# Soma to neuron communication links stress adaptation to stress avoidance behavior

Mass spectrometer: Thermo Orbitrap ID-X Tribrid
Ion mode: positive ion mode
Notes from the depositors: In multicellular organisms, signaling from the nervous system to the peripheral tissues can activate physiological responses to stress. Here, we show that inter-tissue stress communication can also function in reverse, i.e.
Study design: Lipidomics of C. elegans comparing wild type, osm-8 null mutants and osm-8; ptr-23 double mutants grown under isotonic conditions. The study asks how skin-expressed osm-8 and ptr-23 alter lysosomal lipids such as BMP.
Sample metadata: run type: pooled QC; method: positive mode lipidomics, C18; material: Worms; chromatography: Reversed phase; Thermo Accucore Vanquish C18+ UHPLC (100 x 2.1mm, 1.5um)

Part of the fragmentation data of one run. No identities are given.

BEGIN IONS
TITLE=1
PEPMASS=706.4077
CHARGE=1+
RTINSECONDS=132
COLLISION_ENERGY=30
86.096 3
104.106 2
124.999 2
184.073 100
320.094 1
620.282 1
706.410 2
END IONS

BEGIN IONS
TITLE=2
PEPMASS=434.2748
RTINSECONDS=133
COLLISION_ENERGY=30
98.034 74
101.084 83
111.080 94
113.059 79
119.064 100
END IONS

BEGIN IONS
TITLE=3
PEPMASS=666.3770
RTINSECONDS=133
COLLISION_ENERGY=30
78.862 3
83.153 3
90.511 4
116.426 3
184.073 100
184.870 4
666.370 6
END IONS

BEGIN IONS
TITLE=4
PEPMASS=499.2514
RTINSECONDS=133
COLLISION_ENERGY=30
57.994 62
71.085 78
89.060 100
123.042 74
187.876 57
END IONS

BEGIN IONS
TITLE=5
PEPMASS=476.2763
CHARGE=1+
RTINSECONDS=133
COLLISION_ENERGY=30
56.796 72
59.799 69
70.451 75
80.700 64
84.401 66
97.065 85
267.758 75
363.174 100
END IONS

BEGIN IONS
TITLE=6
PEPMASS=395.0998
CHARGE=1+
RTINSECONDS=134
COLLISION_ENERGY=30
105.034 84
149.024 33
238.986 55
256.996 65
258.801 20
258.861 20
264.963 36
282.975 100
END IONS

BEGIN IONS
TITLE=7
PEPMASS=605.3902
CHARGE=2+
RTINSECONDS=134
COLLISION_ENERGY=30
173.475 11
184.073 71
216.124 21
285.182 14
397.783 13
498.335 12
605.392 100
912.581 21
1026.622 12
END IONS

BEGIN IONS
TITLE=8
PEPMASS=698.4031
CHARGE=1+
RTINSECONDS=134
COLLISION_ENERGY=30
86.096 6
125.002 4
184.073 100
185.077 5
499.399 4
END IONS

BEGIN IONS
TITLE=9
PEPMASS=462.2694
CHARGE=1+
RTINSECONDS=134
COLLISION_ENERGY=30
61.857 100
76.539 78
101.036 76
145.598 94
223.525 82
END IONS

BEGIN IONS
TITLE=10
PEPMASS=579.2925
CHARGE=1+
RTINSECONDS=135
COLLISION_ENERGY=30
62.093 40
71.102 27
184.074 100
301.143 94
END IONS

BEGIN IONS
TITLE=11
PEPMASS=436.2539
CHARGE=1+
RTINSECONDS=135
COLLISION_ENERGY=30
88.112 100
158.152 86
302.032 83
406.831 94
END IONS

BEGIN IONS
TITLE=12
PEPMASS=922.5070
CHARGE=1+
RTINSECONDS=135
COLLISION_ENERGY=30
184.073 100
185.075 3
367.383 2
419.866 2
END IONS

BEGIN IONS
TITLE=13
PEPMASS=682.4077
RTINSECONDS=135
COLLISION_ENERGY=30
86.096 3
184.073 100
185.077 2
END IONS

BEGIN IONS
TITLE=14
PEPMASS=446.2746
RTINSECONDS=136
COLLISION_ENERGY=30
63.041 27
88.112 50
102.091 100
115.075 31
123.081 34
123.116 58
END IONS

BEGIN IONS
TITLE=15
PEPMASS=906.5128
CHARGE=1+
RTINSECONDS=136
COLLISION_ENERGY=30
119.096 2
184.073 100
185.077 3
350.772 2
END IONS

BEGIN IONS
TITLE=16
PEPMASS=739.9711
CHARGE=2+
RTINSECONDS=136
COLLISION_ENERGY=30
184.073 95
184.170 25
202.107 13
306.670 9
385.274 11
429.535 9
589.877 13
689.929 15
739.974 100
1295.772 26
END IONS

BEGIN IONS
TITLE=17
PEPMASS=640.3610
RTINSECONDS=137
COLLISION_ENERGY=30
86.097 4
125.001 3
184.052 3
184.073 100
640.367 3
END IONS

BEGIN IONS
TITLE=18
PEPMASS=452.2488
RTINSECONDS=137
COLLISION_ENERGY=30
69.028 33
152.100 35
255.298 31
311.260 100
394.073 33
END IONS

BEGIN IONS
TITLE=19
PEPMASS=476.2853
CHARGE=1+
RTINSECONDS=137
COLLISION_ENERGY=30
88.112 100
99.044 48
364.174 50
386.001 43
401.000 43
END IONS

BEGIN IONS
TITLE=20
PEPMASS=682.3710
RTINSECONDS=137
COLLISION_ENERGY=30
86.096 4
171.854 1
184.073 100
185.076 1
232.089 1
501.347 1
END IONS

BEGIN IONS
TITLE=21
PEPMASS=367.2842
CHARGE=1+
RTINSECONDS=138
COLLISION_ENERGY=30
121.101 43
137.132 40
176.143 64
184.074 100
190.087 73
END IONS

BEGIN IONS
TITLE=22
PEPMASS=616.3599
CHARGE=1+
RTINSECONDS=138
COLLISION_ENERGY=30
135.087 9
184.073 100
388.042 9
432.712 7
END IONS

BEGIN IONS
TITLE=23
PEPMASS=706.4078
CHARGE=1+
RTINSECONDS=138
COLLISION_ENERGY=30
86.096 3
104.107 1
125.000 1
184.073 100
185.077 1
434.897 1
706.413 4
END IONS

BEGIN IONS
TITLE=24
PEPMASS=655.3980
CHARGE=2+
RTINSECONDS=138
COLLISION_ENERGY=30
184.073 100
191.075 5
202.108 17
216.123 37
325.917 5
325.969 5
340.609 5
360.166 12
476.317 8
548.336 13
548.842 15
585.376 7
655.401 55
1012.593 9
1126.639 17
1127.640 6
END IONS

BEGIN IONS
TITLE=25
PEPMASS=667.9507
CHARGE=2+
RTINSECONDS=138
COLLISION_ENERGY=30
166.160 5
184.073 100
184.170 4
202.108 7
229.230 4
284.186 8
334.728 4
375.763 5
385.271 7
399.541 4
476.314 18
485.283 6
517.359 16
517.855 11
576.368 6
667.951 82
768.454 4
868.554 8
1151.728 26
1152.731 17
END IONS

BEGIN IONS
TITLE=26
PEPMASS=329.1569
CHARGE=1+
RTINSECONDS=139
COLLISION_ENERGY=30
53.617 96
66.811 80
79.591 92
80.484 86
109.576 89
130.219 100
142.028 86
279.800 93
END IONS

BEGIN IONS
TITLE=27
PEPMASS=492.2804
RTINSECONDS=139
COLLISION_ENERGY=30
59.061 43
88.112 71
99.044 49
292.237 40
363.171 100
419.234 44
END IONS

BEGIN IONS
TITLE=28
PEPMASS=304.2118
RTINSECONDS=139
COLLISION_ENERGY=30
50.060 70
56.762 55
114.091 71
120.576 67
127.076 100
END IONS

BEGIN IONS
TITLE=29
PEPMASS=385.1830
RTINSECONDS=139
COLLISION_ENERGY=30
97.065 68
109.065 52
123.042 100
138.983 51
END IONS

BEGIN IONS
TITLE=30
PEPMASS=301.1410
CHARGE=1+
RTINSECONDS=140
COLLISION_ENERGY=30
101.955 40
301.141 100
END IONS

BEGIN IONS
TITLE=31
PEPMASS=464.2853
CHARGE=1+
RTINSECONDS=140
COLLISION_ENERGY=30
59.751 86
88.112 83
146.334 100
411.999 84
END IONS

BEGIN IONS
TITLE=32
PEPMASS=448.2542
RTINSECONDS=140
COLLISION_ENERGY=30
85.028 26
88.112 100
97.065 31
222.978 27
342.078 26
351.163 29
386.788 25
END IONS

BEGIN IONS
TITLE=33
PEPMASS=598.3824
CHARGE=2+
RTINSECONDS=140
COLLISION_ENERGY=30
145.050 11
145.080 10
184.170 22
202.107 19
246.132 60
284.682 11
325.725 13
334.728 13
343.814 11
375.769 29
376.267 11
426.272 18
447.792 12
476.317 42
476.818 20
585.375 16
598.382 100
868.555 20
869.568 15
END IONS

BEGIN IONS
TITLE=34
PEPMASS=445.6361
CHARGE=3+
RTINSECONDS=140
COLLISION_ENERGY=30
141.740 27
169.635 26
202.108 66
234.180 39
334.729 100
335.230 56
445.639 85
485.284 41
576.370 98
576.875 49
585.376 47
894.919 32
END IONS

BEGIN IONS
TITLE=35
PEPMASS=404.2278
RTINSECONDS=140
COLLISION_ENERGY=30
63.411 44
87.885 47
88.112 100
97.065 52
127.439 45
END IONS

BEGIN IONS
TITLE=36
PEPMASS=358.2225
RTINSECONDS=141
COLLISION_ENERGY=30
66.101 54
88.112 100
91.195 49
148.070 48
163.601 47
END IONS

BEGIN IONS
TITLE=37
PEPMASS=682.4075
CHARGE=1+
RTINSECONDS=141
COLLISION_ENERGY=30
86.097 4
125.000 1
184.073 100
185.076 2
511.986 1
682.409 2
END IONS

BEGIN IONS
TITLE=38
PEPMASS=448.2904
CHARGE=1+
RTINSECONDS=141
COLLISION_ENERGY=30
88.112 100
97.065 33
101.060 27
271.166 27
END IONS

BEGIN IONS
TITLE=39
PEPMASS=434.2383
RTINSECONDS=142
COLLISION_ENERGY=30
59.060 90
88.112 100
99.044 59
113.060 52
123.080 61
262.034 54
336.740 67
END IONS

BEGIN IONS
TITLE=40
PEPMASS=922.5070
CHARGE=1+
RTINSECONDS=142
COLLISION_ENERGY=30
184.073 100
185.077 3
229.766 2
256.733 2
337.298 2
717.424 2
END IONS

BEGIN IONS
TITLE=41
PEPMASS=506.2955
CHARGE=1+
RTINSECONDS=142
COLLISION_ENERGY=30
61.071 52
73.973 52
74.009 64
88.112 100
97.065 72
99.043 57
337.273 57
END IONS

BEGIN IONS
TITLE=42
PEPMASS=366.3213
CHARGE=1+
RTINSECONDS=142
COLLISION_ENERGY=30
52.914 34
52.917 32
55.990 34
57.070 92
71.086 89
83.086 45
85.101 100
89.060 31
127.075 35
184.074 43
189.800 30
314.055 31
END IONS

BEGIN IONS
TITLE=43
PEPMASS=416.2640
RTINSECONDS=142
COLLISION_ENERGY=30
70.000 30
88.112 48
114.098 29
119.085 100
120.088 35
173.900 29
189.192 28
275.830 29
360.227 38
END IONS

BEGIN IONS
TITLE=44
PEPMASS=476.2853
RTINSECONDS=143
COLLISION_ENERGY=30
59.060 55
216.170 100
233.152 54
364.178 59
375.265 99
END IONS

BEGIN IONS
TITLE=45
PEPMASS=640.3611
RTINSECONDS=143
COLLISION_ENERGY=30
86.096 3
116.912 2
184.073 100
350.880 3
380.263 3
457.292 6
477.720 3
END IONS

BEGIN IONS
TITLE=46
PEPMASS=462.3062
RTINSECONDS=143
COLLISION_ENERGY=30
88.112 100
97.065 73
102.127 98
120.871 71
439.052 81
END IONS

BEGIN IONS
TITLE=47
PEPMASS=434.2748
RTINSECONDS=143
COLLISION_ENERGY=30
59.044 47
59.061 91
60.081 47
67.067 45
74.096 78
84.112 50
88.112 100
97.065 64
122.911 50
END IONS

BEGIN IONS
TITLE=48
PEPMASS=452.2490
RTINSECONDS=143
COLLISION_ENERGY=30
88.112 34
97.065 35
101.033 35
133.086 47
311.258 100
339.380 30
403.278 39
421.486 37
END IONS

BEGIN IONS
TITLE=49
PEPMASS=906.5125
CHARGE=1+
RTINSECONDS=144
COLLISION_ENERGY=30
125.001 3
184.073 100
185.077 2
239.786 2
325.918 2
451.546 2
535.743 2
547.371 2
723.435 2
END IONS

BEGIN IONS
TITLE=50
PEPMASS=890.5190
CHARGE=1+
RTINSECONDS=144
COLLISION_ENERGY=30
96.073 1
104.107 2
125.001 2
130.124 2
184.043 2
184.073 100
185.078 3
371.381 1
890.515 5
END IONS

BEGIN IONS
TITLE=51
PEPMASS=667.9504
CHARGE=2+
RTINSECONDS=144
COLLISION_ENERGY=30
166.158 4
184.073 76
184.170 7
202.107 11
284.185 5
302.194 6
376.269 4
385.268 10
467.349 4
476.317 14
485.285 6
517.357 19
517.853 8
567.366 4
576.366 5
585.377 4
667.951 100
750.534 4
850.533 4
868.554 11
1151.730 24
1152.750 19
END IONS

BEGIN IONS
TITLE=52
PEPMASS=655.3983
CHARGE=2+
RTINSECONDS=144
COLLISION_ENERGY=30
153.872 9
184.073 65
184.170 20
187.676 10
202.107 12
216.123 52
298.202 10
334.729 10
356.704 10
375.773 10
406.748 9
447.791 11
482.387 10
499.917 10
548.339 26
548.840 23
629.325 16
655.399 100
913.509 10
1012.603 24
1013.609 11
1126.630 15
END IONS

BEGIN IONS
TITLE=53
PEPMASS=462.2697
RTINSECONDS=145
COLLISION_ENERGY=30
51.961 60
87.053 58
88.112 78
97.065 100
102.127 67
307.299 65
END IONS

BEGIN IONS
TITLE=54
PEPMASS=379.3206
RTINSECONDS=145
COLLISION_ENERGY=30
53.897 50
97.065 77
109.101 61
184.073 100
244.216 60
END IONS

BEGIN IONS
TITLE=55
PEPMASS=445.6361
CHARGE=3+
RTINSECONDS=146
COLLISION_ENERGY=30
159.759 19
185.641 21
202.107 40
234.177 31
284.188 33
334.727 100
335.230 25
360.248 20
423.997 18
445.638 94
476.319 25
576.371 43
576.878 38
585.373 53
END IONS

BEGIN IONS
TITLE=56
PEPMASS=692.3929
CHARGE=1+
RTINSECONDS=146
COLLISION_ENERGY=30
86.096 3
122.845 3
184.073 100
563.684 3
END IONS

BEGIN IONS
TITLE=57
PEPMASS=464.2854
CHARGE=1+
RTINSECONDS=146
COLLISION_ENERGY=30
74.020 68
97.065 100
152.060 70
164.149 72
END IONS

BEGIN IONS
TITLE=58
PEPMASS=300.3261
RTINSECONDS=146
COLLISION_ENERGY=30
99.780 33
123.080 34
137.220 31
153.693 34
300.327 100
END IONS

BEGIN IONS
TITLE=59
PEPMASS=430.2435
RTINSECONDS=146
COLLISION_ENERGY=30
61.467 47
88.112 100
89.820 48
91.984 46
103.430 42
106.703 42
161.541 47
340.465 40
350.696 44
END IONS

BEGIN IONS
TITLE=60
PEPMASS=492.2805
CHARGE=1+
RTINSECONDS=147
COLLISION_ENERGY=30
69.592 41
69.643 48
75.479 37
88.113 68
97.065 76
363.172 100
END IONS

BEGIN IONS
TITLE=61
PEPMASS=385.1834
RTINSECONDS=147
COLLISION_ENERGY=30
88.112 71
97.064 100
123.042 61
339.968 45
END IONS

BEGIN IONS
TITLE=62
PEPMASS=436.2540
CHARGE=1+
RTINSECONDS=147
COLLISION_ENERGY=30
88.112 100
99.043 70
113.060 84
131.004 64
389.318 70
END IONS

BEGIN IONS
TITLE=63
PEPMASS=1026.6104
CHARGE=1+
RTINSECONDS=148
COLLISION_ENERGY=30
120.077 7
123.117 27
166.160 27
202.107 10
216.122 74
246.134 79
285.182 21
298.199 18
328.213 25
415.732 9
452.363 10
499.304 11
529.316 12
568.357 8
581.380 23
611.392 19
782.477 15
812.493 23
1026.611 100
END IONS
